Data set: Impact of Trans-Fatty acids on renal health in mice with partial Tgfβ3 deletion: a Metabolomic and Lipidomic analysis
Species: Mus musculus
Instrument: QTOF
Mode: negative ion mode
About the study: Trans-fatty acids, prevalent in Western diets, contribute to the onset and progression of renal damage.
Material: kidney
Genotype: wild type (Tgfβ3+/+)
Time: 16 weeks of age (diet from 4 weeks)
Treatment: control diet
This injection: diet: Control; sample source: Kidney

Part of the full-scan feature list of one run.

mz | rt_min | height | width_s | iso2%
119.010 | 8.37 | 8.9e2 | 9 | -
577.086 | 8.39 | 1.5e3 | 419 | -
598.008 | 8.39 | 1.1e3 | 215 | -
533.024 | 8.41 | 2.1e3 | 510 | -
248.080 | 8.41 | 9.3e2 | 79 | -
755.078 | 8.42 | 2.1e3 | 540 | -
221.975 | 8.44 | 9.4e2 | 8 | -
725.122 | 8.46 | 1.7e3 | 194 | -
201.895 | 8.49 | 9.6e2 | 19 | -
368.006 | 8.51 | 9.7e2 | 382 | -
327.959 | 8.52 | 9.7e2 | 39 | -
433.966 | 8.52 | 9.5e2 | 78 | -
256.934 | 8.57 | 1.6e3 | 185 | -
185.885 | 8.59 | 1.2e3 | 12 | -
521.992 | 8.64 | 2.8e3 | 260 | -
746.046 | 8.64 | 1.4e3 | 193 | -
363.928 | 8.64 | 1.1e3 | 47 | -
304.914 | 8.67 | 3.1e3 | 502 | -
352.856 | 8.67 | 2.0e3 | 18 | -
356.030 | 8.69 | 3.2e3 | 507 | -
745.048 | 8.69 | 1.5e3 | 166 | -
357.027 | 8.74 | 2.1e3 | 261 | -
128.932 | 8.76 | 9.5e2 | 135 | -
727.119 | 8.77 | 9.5e2 | 200 | -
184.878 | 8.77 | 9.4e2 | 13 | -
120.938 | 8.77 | 9.2e2 | 82 | -
263.869 | 8.79 | 8.8e2 | 21 | -
248.963 | 8.81 | 1.7e3 | 142 | -
176.952 | 8.81 | 1.0e3 | 9 | -
207.975 | 8.81 | 8.9e2 | 165 | -
329.958 | 8.86 | 1.3e3 | 185 | -
449.971 | 8.87 | 1.9e3 | 182 | -
402.976 | 8.89 | 1.2e3 | 101 | -
284.987 | 8.89 | 1.1e3 | 168 | -
744.048 | 8.92 | 1.9e3 | 171 | -
523.989 | 8.94 | 1.3e3 | 183 | -
311.962 | 8.94 | 1.0e3 | 252 | -
365.923 | 8.94 | 9.1e2 | 21 | -
448.976 | 8.96 | 1.5e3 | 184 | -
956.978 | 8.97 | 1.4e3 | 22 | -
596.010 | 9.01 | 1.9e3 | 261 | -
292.981 | 9.01 | 8.8e2 | 21 | -
221.975 | 9.04 | 1.1e3 | 23 | -
164.895 | 9.04 | 9.4e2 | 153 | -
281.967 | 9.07 | 1.0e3 | 50 | -
291.890 | 9.07 | 9.3e2 | 11 | -
757.076 | 9.07 | 9.0e2 | 169 | -
176.954 | 9.11 | 9.3e2 | 14 | -
534.022 | 9.14 | 1.5e3 | 487 | -
386.983 | 9.14 | 9.2e2 | 18 | -
376.951 | 9.16 | 1.3e3 | 95 | -
301.932 | 9.17 | 1.3e3 | 182 | -
255.943 | 9.17 | 1.2e3 | 135 | -
444.021 | 9.19 | 9.8e2 | 327 | -
377.948 | 9.19 | 9.0e2 | 68 | -
339.988 | 9.21 | 2.2e3 | 511 | -
221.946 | 9.21 | 1.9e3 | 10 | -
363.927 | 9.21 | 1.2e3 | 38 | -
1036.994 | 9.22 | 9.6e2 | 719 | -
451.969 | 9.24 | 9.1e2 | 152 | -
295.995 | 9.26 | 1.3e3 | 8 | -
221.968 | 9.26 | 1.0e3 | 8 | -
597.011 | 9.27 | 1.2e3 | 203 | -
236.952 | 9.29 | 1.3e3 | 43 | -
296.992 | 9.29 | 9.7e2 | 105 | -
948.990 | 9.32 | 1.8e3 | 7 | -
340.985 | 9.32 | 1.0e3 | 20 | -
138.907 | 9.34 | 9.7e2 | 192 | -
378.919 | 9.37 | 1.5e3 | 205 | -
974.932 | 9.37 | 9.0e2 | 189 | -
96.939 | 9.37 | 8.9e2 | 43 | -
307.856 | 9.39 | 2.3e3 | 764 | -
188.949 | 9.39 | 8.9e2 | 7 | -
352.859 | 9.41 | 2.7e3 | 204 | -
338.874 | 9.41 | 2.1e3 | 193 | -
485.274 | 9.41 | 1.6e3 | 16 | -
514.276 | 9.41 | 1.0e3 | 17 | -
916.622 | 9.41 | 1.0e3 | 14 | -
150.963 | 9.41 | 9.5e2 | 75 | -
562.296 | 9.41 | 9.4e2 | 10 | -
887.671 | 9.42 | 3.2e3 | 10 | 25
93.909 | 9.42 | 3.0e3 | 33 | -
560.215 | 9.42 | 2.9e3 | 14 | -
552.267 | 9.42 | 2.0e3 | 14 | -
164.929 | 9.42 | 1.6e3 | 305 | -
564.251 | 9.42 | 1.4e3 | 16 | -
299.026 | 9.42 | 1.4e3 | 56 | -
554.222 | 9.42 | 1.2e3 | 15 | -
486.277 | 9.42 | 1.0e3 | 10 | -
546.189 | 9.44 | 2.2e3 | 12 | 88
218.868 | 9.44 | 1.6e3 | 67 | -
495.324 | 9.44 | 1.4e3 | 16 | -
906.596 | 9.44 | 9.7e2 | 12 | 60
114.949 | 9.44 | 9.1e2 | 141 | -
135.902 | 9.46 | 2.3e3 | 84 | -
176.951 | 9.46 | 1.1e3 | 38 | -
137.899 | 9.46 | 9.4e2 | 28 | -
611.320 | 9.46 | 9.0e2 | 14 | -
235.926 | 9.47 | 2.6e3 | 269 | -
443.830 | 9.47 | 1.1e3 | 283 | -
531.239 | 9.47 | 8.8e2 | 15 | -
225.005 | 9.49 | 1.2e3 | 83 | -
523.330 | 9.49 | 9.1e2 | 15 | -
262.859 | 9.51 | 1.4e3 | 85 | -
931.944 | 9.51 | 8.9e2 | 241 | -
320.887 | 9.52 | 2.0e3 | 460 | -
950.946 | 9.52 | 1.1e3 | 106 | -
122.931 | 9.52 | 9.3e2 | 22 | -
202.929 | 9.54 | 8.9e2 | 175 | -
110.982 | 9.59 | 1.6e3 | 42 | -
130.888 | 9.59 | 9.3e2 | 65 | -
256.933 | 9.64 | 9.1e2 | 10 | -
874.590 | 9.66 | 1.1e3 | 16 | -
201.896 | 9.66 | 9.4e2 | 146 | -
152.899 | 9.66 | 8.8e2 | 84 | -
754.077 | 9.67 | 3.1e3 | 378 | -
920.595 | 9.67 | 2.9e3 | 17 | -
221.975 | 9.69 | 9.9e2 | 46 | -
188.948 | 9.77 | 9.5e2 | 54 | -
236.951 | 9.79 | 1.1e3 | 30 | -
241.059 | 9.79 | 9.1e2 | 103 | -
725.122 | 9.81 | 1.3e3 | 156 | -
915.600 | 9.81 | 9.3e2 | 65 | -
194.923 | 9.82 | 1.2e3 | 365 | -
744.048 | 9.84 | 1.8e3 | 252 | -
256.953 | 9.87 | 1.2e3 | 45 | -
182.897 | 9.87 | 1.0e3 | 110 | -
726.118 | 9.91 | 9.6e2 | 115 | -
145.897 | 9.92 | 9.0e2 | 160 | -
236.949 | 9.94 | 9.5e2 | 18 | -
503.066 | 9.99 | 1.6e3 | 180 | -
282.011 | 10.01 | 1.6e3 | 192 | -
844.485 | 10.02 | 1.3e3 | 14 | -
176.952 | 10.06 | 1.2e3 | 33 | -
237.020 | 10.07 | 1.3e3 | 84 | -
158.939 | 10.09 | 1.0e3 | 7 | -
225.006 | 10.09 | 9.3e2 | 41 | -
549.339 | 10.12 | 1.2e3 | 10 | -
393.172 | 10.12 | 9.6e2 | 294 | -
558.233 | 10.16 | 1.2e3 | 14 | -
568.262 | 10.16 | 1.1e3 | 11 | -
146.959 | 10.19 | 1.4e3 | 7 | -
804.070 | 10.21 | 9.2e2 | 142 | -
292.981 | 10.21 | 9.1e2 | 24 | -
244.973 | 10.22 | 1.2e3 | 104 | -
449.971 | 10.24 | 2.1e3 | 239 | -
386.983 | 10.24 | 9.0e2 | 55 | -
570.236 | 10.26 | 9.9e2 | 12 | -
248.080 | 10.26 | 8.9e2 | 46 | -
255.942 | 10.29 | 1.3e3 | 124 | -
196.920 | 10.31 | 9.6e2 | 128 | -
814.105 | 10.32 | 1.1e3 | 389 | -
296.992 | 10.39 | 1.2e3 | 52 | -
236.969 | 10.46 | 9.2e2 | 9 | -
430.006 | 10.47 | 1.6e3 | 257 | -
577.086 | 10.47 | 1.4e3 | 238 | -
598.008 | 10.51 | 1.2e3 | 240 | -
403.048 | 10.52 | 1.3e3 | 165 | -
429.048 | 10.54 | 2.4e3 | 225 | -
129.976 | 10.54 | 2.1e3 | 368 | -
801.135 | 10.56 | 1.1e3 | 245 | -
221.974 | 10.56 | 1.0e3 | 13 | -
311.963 | 10.57 | 1.0e3 | 83 | -
295.992 | 10.59 | 1.8e3 | 256 | -
745.048 | 10.64 | 1.2e3 | 252 | -
383.353 | 10.64 | 1.1e3 | 13 | -
773.141 | 10.66 | 9.8e2 | 201 | -
339.988 | 10.67 | 2.3e3 | 253 | -
61.989 | 10.69 | 9.8e2 | 62 | -
211.021 | 10.69 | 9.6e2 | 214 | -
800.136 | 10.76 | 1.3e3 | 232 | -
465.920 | 10.76 | 1.1e3 | 242 | -
794.509 | 10.77 | 2.5e3 | 14 | -
596.010 | 10.82 | 2.0e3 | 242 | -
795.513 | 10.82 | 1.1e3 | 16 | -
57.951 | 10.82 | 9.8e2 | 278 | -
876.605 | 10.86 | 2.4e3 | 14 | -
144.923 | 10.87 | 9.5e2 | 75 | -
288.936 | 10.89 | 1.4e3 | 362 | -
742.547 | 10.91 | 1.3e3 | 14 | -
597.011 | 10.91 | 1.1e3 | 243 | -
256.952 | 10.91 | 1.0e3 | 31 | -
104.929 | 10.91 | 9.3e2 | 211 | -
819.067 | 10.99 | 1.7e3 | 241 | -
719.534 | 10.99 | 1.2e3 | 21 | -
356.030 | 11.01 | 2.8e3 | 174 | -
86.954 | 11.01 | 1.1e3 | 22 | -
144.959 | 11.02 | 8.9e2 | 64 | -
451.969 | 11.04 | 9.0e2 | 137 | -
357.027 | 11.06 | 1.9e3 | 171 | -
365.922 | 11.06 | 1.0e3 | 173 | -
430.048 | 11.07 | 1.1e3 | 200 | -
262.861 | 11.09 | 1.1e3 | 13 | -
152.901 | 11.12 | 9.6e2 | 36 | -
406.861 | 11.12 | 8.9e2 | 266 | -
1068.667 | 11.14 | 1.3e3 | 12 | -
820.064 | 11.16 | 1.9e3 | 222 | -
448.976 | 11.17 | 1.6e3 | 175 | -
294.182 | 11.21 | 9.2e2 | 215 | -
296.991 | 11.21 | 8.9e2 | 28 | -
